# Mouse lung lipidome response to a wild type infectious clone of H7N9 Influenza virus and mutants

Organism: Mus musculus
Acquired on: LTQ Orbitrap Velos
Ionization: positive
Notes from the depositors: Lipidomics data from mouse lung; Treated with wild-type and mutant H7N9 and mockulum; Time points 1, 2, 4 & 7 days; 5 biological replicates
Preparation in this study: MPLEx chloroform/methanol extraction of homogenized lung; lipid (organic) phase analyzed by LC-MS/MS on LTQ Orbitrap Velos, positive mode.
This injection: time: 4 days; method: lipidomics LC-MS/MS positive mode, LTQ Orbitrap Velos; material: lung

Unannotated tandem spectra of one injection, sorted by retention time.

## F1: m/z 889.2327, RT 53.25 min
355.0799 4, 356.1072 4, 429.2905 5, 430.0854 8, 503.2486 4, 525.9692 5, 548.9746 5, 577.1935 4, 588.4167 4, 606.3730 4, 623.1326 10, 629.6244 7, 630.6010 8, 634.0447 5, 682.7958 7, 704.7177 4, 705.7117 100, 706.6200 8, 745.6055 4, 754.7388 13, 762.5824 3, 781.6852 5, 790.6241 4, 803.6642 5, 804.7681 9, 805.8611 9, 807.5631 8, 808.6958 5, 814.8167 5, 816.7957 5, 818.1116 3, 830.7043 19, 831.6088 14, 871.7421 15, 872.5291 39, 873.1549 11

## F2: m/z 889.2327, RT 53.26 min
184.1736 18, 208.0381 17, 340.9841 11, 353.1985 21, 355.1637 33, 429.2120 51, 462.3915 14, 504.4909 24, 616.4907 10, 629.6747 42, 631.4829 15, 632.3527 10, 633.8190 17, 670.7827 10, 681.7321 10, 703.0547 14, 703.7817 38, 704.7939 67, 747.2220 12, 789.7543 11, 791.7423 20, 801.7153 26, 802.6780 13, 804.7808 55, 805.5271 11, 806.7129 70, 807.7380 36, 816.7855 10, 826.8202 15, 828.6658 22, 829.4956 41, 830.7010 25, 831.7474 51, 843.0323 10, 870.6805 100, 871.6852 94

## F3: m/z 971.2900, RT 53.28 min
281.1972 26, 307.2739 38, 339.0796 36, 341.1476 20, 355.1109 18, 364.1543 33, 371.0305 12, 415.3552 19, 535.1855 36, 646.9193 75, 659.2314 14, 683.6528 32, 687.5547 23, 718.8435 33, 732.1851 50, 749.2200 89, 750.2815 54, 768.8474 40, 771.8433 29, 780.7101 36, 803.9821 29, 821.4233 42, 823.2700 27, 869.8934 16, 928.0957 12, 935.4847 17, 954.1002 100, 955.4027 56, 956.2914 90

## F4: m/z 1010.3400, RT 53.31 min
224.1072 8, 234.2552 9, 283.0158 7, 284.0046 10, 325.1525 18, 325.8783 10, 377.1516 12, 417.1844 7, 441.3051 8, 527.3441 8, 549.5251 14, 572.4480 13, 573.6094 19, 576.5667 18, 669.7037 9, 708.4211 14, 713.1147 19, 754.4395 8, 785.1956 8, 797.6227 16, 808.7793 7, 811.6554 10, 824.3744 20, 829.4897 11, 838.6606 8, 851.8801 22, 876.8835 23, 909.1316 11, 922.0516 17, 928.8740 16, 947.9185 9, 971.8986 20, 974.3276 16, 980.5397 14, 982.8325 21, 992.5425 100

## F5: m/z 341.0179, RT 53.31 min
91.0576 4, 324.9872 100, 341.0182 66

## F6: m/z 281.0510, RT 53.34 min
109.1136 6, 113.1308 5, 121.1137 5, 123.1478 5, 125.1386 3, 143.0714 3, 149.1833 5, 165.1880 3, 169.1676 4, 175.1532 6, 179.1486 3, 180.8883 3, 193.1789 6, 206.0532 3, 221.1516 20, 222.0948 3, 225.0737 8, 235.2720 14, 236.1577 3, 238.9352 5, 253.1492 7, 263.1873 100, 264.2305 16, 265.2772 3, 267.0205 5

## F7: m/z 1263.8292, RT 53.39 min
265.1544 4, 411.1446 6, 453.2348 4, 495.5405 28, 497.2860 3, 504.5056 6, 541.3455 4, 580.4261 7, 613.8281 10, 615.7458 3, 630.8530 9, 631.6870 8, 632.7532 4, 673.8282 10, 686.3513 5, 745.6334 3, 769.4663 100, 770.3274 5, 776.7755 3, 794.8499 16, 807.8599 4, 871.3627 3, 873.8724 4, 955.7780 23, 956.8074 34, 971.1826 10, 972.8130 15, 1047.2494 7, 1093.7273 5, 1112.1985 6, 1165.8732 5, 1188.0608 5, 1205.0054 6, 1228.2922 7, 1245.1022 4, 1245.8230 5

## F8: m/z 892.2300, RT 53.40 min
355.1468 11, 429.1465 8, 431.1720 14, 531.3085 7, 532.3386 15, 563.3690 8, 564.6865 8, 583.5557 15, 608.3780 9, 622.3442 7, 625.2844 24, 637.3441 8, 651.8486 8, 706.6534 11, 707.6985 100, 713.1388 7, 731.7701 7, 751.6559 23, 780.6285 18, 781.6373 25, 806.6451 37, 807.6210 21, 810.6311 21, 815.5546 11, 821.7303 7, 823.5804 8, 829.1918 9, 830.1952 10, 831.6304 9, 832.8434 25, 835.5646 19, 836.6305 17, 857.5435 21, 859.3723 9, 873.8214 33, 874.6642 43

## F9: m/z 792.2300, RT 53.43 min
184.0081 100, 184.9783 16, 550.3381 6, 551.3661 9, 606.5889 16, 649.7383 3, 650.5825 36, 651.5676 74

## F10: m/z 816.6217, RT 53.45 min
125.0000 3, 184.0732 100, 631.5628 12, 675.5336 11

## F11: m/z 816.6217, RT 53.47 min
184.0246 4, 630.6746 4, 631.6430 100, 675.6260 55, 757.6144 3, 758.7003 17, 798.5720 7

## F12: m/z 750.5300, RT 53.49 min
266.2606 3, 267.2697 3, 364.2935 78, 365.2563 100, 366.2296 48, 385.2639 21, 386.2663 40, 387.2500 33, 609.5458 5, 731.6023 6, 732.5710 43

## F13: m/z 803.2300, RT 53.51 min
184.0130 78, 186.0294 11, 341.8480 8, 382.2117 10, 383.2372 28, 416.2579 8, 489.2309 8, 503.3477 10, 546.4608 10, 561.1342 8, 564.1276 13, 582.1748 11, 617.6757 15, 618.6711 28, 620.6157 22, 633.7189 14, 636.5997 8, 637.2001 11, 638.2392 26, 651.9475 24, 654.1725 17, 661.6071 58, 662.6086 34, 677.7310 11, 679.5775 38, 698.3330 9, 729.6907 10, 742.8652 20, 743.6250 100, 744.5687 49, 745.5854 39, 757.8774 12, 759.5491 44, 760.5188 24, 784.5990 72, 785.7268 48

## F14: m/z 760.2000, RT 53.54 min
184.0459 100, 185.0359 17, 355.1094 16, 371.1189 23, 429.1018 4

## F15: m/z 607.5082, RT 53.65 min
265.1445 3, 267.2037 7, 277.2572 3, 279.2127 68, 495.3154 9, 551.3303 100, 551.9669 4, 589.5074 13, 590.4646 8

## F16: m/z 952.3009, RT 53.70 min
251.0564 3, 265.1009 3, 267.1067 15, 297.1334 4, 325.0356 6, 341.0471 32, 355.1385 74, 355.8996 3, 369.4344 4, 371.0460 29, 415.1831 3, 429.1442 100, 445.1609 24, 503.0829 14, 519.2606 16, 559.5957 5, 645.5302 5, 651.2788 7, 732.5315 4, 787.3846 4, 889.2474 51

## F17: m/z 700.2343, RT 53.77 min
207.0620 5, 223.0133 16, 267.0242 4, 281.0908 5, 297.1300 6, 341.1108 4, 355.0692 45, 364.3715 3, 371.0488 96, 429.0919 21, 445.1234 100, 519.1760 19, 559.6659 6, 681.8466 4, 682.6219 5, 683.5726 3

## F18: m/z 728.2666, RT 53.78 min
371.1538 5, 445.1213 6, 487.2345 35, 488.2264 11, 545.5002 6, 547.6395 7, 607.5486 9, 608.6410 6, 629.5382 100, 630.5072 60, 668.5299 10, 669.4766 54, 710.6226 3

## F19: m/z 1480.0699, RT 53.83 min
690.6693 3, 706.6091 5, 720.6873 65, 721.7081 99, 722.6483 46, 732.6476 22, 733.6674 43, 734.6276 13, 735.8234 9, 736.5673 6, 742.6254 4, 746.6847 14, 747.6403 20, 748.8144 29, 750.5298 4, 757.6403 3, 758.8206 45, 759.7691 100, 760.7896 63, 762.7212 5, 773.8809 15, 774.7567 28, 790.8146 19, 804.8705 5, 861.6770 8, 869.6555 5, 903.8677 4, 904.7568 4, 905.7924 6, 941.8347 7, 943.9073 5, 1172.9800 15, 1420.5312 3, 1421.3632 17, 1462.4219 6, 1463.4166 4

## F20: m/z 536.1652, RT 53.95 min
147.0658 4, 149.0451 55, 167.0556 13, 221.0847 12, 223.0638 11, 225.0433 4, 239.0952 6, 281.0516 74, 299.0622 100, 326.9663 6, 341.0185 10, 344.9768 24, 359.0292 17, 415.0374 47

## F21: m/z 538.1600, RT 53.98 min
147.0659 6, 149.0451 88, 150.0439 11, 151.0418 22, 167.0556 20, 169.0523 6, 221.0846 14, 222.0849 4, 223.0655 13, 224.0638 4, 225.0583 8, 227.0395 3, 239.0952 8, 241.0918 5, 281.0517 64, 282.0521 29, 283.0489 73, 299.0623 86, 300.0629 40, 301.0594 100, 328.9640 8, 341.0186 6, 342.0190 4, 343.0164 14, 344.9765 14, 345.9769 10, 346.9748 32, 357.0683 4, 359.0288 8, 360.0297 6, 361.0267 23, 415.0369 12, 416.0377 12, 417.0356 81, 505.1062 5

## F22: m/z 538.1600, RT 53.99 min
281.1071 11, 282.0908 6, 283.1119 13, 504.2763 4, 505.1916 42, 520.3907 12, 521.2114 100

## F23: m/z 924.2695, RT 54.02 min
251.0665 8, 271.0940 7, 281.0184 11, 294.2869 8, 296.1534 7, 315.1050 6, 352.0532 6, 355.1416 43, 371.1520 27, 415.4642 7, 429.1646 100, 438.4317 19, 445.2518 6, 502.5025 5, 503.3381 23, 552.4478 15, 564.4796 10, 593.1191 7, 612.8987 6, 625.9293 10, 642.8778 6, 675.6235 6, 699.9454 5, 742.6082 5, 768.9282 7, 772.9800 10, 805.7415 10, 806.7456 6, 837.2151 8, 845.4216 8, 864.7784 23, 888.6523 53, 889.3105 55, 892.6427 5, 906.0162 13, 906.8108 25

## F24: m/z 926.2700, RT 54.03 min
277.1116 5, 283.1079 5, 304.1088 9, 316.0468 6, 325.9283 6, 332.1826 17, 347.9444 10, 355.2016 21, 356.1317 15, 371.1726 6, 429.1198 9, 430.2928 20, 431.1725 27, 503.2855 17, 519.3619 15, 584.6833 20, 601.5189 5, 620.6454 13, 626.2982 7, 648.7753 8, 721.7692 21, 780.5615 28, 804.3922 23, 805.6702 10, 806.6453 24, 809.7216 6, 845.7335 17, 851.6354 9, 865.5024 13, 866.4630 14, 888.7909 10, 889.8883 5, 891.3013 100, 892.4493 14, 894.8430 13, 908.9755 11

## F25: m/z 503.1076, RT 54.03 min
147.0659 6, 149.0450 100, 167.0555 24, 221.0845 15, 239.0951 8, 281.0514 48, 283.0297 3, 299.0621 64, 324.9875 3, 326.9662 14, 341.0189 7, 344.9765 46, 359.0291 11, 415.0371 5

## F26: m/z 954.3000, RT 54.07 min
281.0835 17, 282.1101 14, 341.1314 29, 342.0782 13, 343.1021 16, 355.1078 79, 356.1905 65, 357.0832 60, 371.2114 19, 372.1744 25, 373.2023 18, 429.2181 79, 430.1910 31, 431.2179 100, 445.1675 16, 446.2134 20, 505.2798 51, 519.2799 22, 521.2784 10, 549.3828 14, 579.2267 13, 612.6487 10, 614.4619 10, 630.7706 24, 652.3745 32, 699.4492 11, 743.2357 9, 792.6294 29, 813.7158 17, 848.7367 17, 869.5458 15, 891.1796 66, 895.0961 20, 909.6177 19, 917.7588 22, 936.5430 24

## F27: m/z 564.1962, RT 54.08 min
133.1471 10, 184.0738 16, 215.0422 7, 222.1801 11, 225.2013 14, 251.1581 16, 264.8024 8, 281.0860 9, 283.1370 12, 300.1885 8, 341.1194 13, 342.0208 9, 346.2062 34, 353.1911 7, 364.3630 7, 375.4239 8, 400.9847 9, 402.1104 21, 413.2693 13, 421.4594 7, 423.1877 21, 442.2763 7, 445.2440 52, 476.0488 16, 487.0391 15, 489.5576 7, 490.4650 9, 498.3652 9, 501.4054 29, 503.3625 18, 504.2797 9, 519.2265 56, 528.5046 10, 545.5342 43, 546.4853 100, 547.4244 58

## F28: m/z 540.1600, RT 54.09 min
149.0450 74, 150.0439 16, 151.0419 53, 167.0557 14, 168.0549 4, 169.0524 11, 221.0846 7, 223.0788 11, 225.0603 10, 227.0394 4, 239.0942 4, 241.0923 5, 281.0518 23, 282.0521 19, 283.0488 79, 284.0499 26, 285.0457 33, 299.0621 29, 300.0627 29, 301.0594 100, 302.0599 40, 303.0566 46, 328.9620 7, 330.9612 6, 343.0156 6, 344.0170 5, 345.0157 7, 346.9745 25, 347.9748 10, 348.9723 28, 361.0270 14, 362.0269 6, 363.0244 13, 417.0343 19, 418.0351 16, 419.0332 53

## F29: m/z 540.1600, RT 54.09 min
283.0212 10, 284.0562 3, 285.0044 5, 507.1217 36, 523.0998 100, 523.8068 4

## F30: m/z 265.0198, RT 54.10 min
95.0159 4, 123.1335 6, 135.1154 4, 149.1562 6, 150.1977 4, 157.0786 4, 167.0520 11, 173.1563 4, 193.2072 6, 205.1794 8, 206.1292 4, 207.2357 15, 208.1242 5, 219.1267 11, 223.1388 7, 229.1880 19, 236.0860 5, 246.1971 8, 247.2701 100, 248.1966 4

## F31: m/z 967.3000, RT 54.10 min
293.2100 21, 310.1734 21, 339.2554 17, 340.0457 16, 356.1910 20, 445.4267 16, 473.2182 29, 486.1878 29, 562.5694 19, 604.1643 20, 608.4838 19, 625.5117 17, 638.5818 22, 644.6775 18, 653.7460 29, 683.2026 31, 715.7692 62, 741.9344 65, 784.5845 71, 797.7341 38, 802.1052 23, 812.8531 58, 819.0312 56, 825.9161 23, 835.8506 37, 837.1503 33, 846.3525 36, 880.8759 33, 893.7834 17, 907.5664 69, 908.1969 18, 909.6556 33, 933.8409 17, 934.6982 24, 948.9268 100, 949.9283 60

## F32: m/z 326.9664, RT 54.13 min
98.9844 4, 174.9922 1, 296.9156 1, 311.9415 2, 326.9655 100

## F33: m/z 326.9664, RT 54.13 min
175.0075 7, 251.0239 100, 253.2911 4, 282.2526 4, 309.3366 16

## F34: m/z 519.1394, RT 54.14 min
147.0652 4, 149.0449 62, 167.0555 14, 221.0846 12, 223.0638 6, 225.0428 6, 239.0952 5, 281.0514 77, 299.0620 100, 326.9655 12, 341.0190 6, 344.9760 34, 359.0298 11, 415.0363 18

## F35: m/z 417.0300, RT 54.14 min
110.8712 3, 119.8325 3, 296.9088 4, 326.9655 8, 327.9658 4, 328.9625 26, 344.9774 15, 345.9771 14, 346.9745 100, 417.0349 94

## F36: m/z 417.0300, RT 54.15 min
194.1124 4, 326.9310 17, 328.0954 17, 328.9759 100, 330.0719 11, 357.3420 6, 371.2729 3, 373.4111 3, 399.3869 4, 400.9851 5

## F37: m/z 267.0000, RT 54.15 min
95.0857 100, 98.0969 94, 98.9842 79, 109.1011 66, 116.9671 53, 123.1163 50, 197.1327 93, 209.1394 51, 211.1493 68, 251.7532 52, 258.9207 78

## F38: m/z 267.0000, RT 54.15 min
69.0938 3, 109.0808 3, 111.1319 4, 123.1488 21, 142.1384 6, 155.0721 9, 165.1357 9, 169.0311 13, 170.1448 5, 181.2078 3, 183.1418 9, 185.2317 4, 197.0468 5, 203.2479 4, 207.2118 20, 211.1521 31, 221.2263 12, 223.2488 4, 225.0453 12, 231.2106 11, 235.1718 7, 249.1544 100, 251.0468 12, 251.9264 4, 258.1014 4

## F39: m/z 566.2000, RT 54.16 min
129.0342 6, 150.0811 5, 176.9607 8, 184.1131 9, 227.1759 8, 297.3522 8, 311.0991 100, 344.0104 7, 364.2892 18, 372.2182 7, 394.3812 5, 403.6744 5, 421.3616 7, 425.4594 20, 436.2762 4, 446.4520 5, 449.2515 10, 453.7627 4, 459.2244 7, 468.4791 8, 477.1039 5, 478.0508 5, 488.3833 4, 501.7329 7, 503.4735 13, 505.4589 5, 509.0680 12, 510.1717 9, 520.5487 10, 521.4208 60, 523.2967 11, 530.3757 11, 547.5955 17, 548.6792 57, 549.4147 7, 551.5019 4

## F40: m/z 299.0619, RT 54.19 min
131.8339 87, 140.8937 100, 158.1653 100
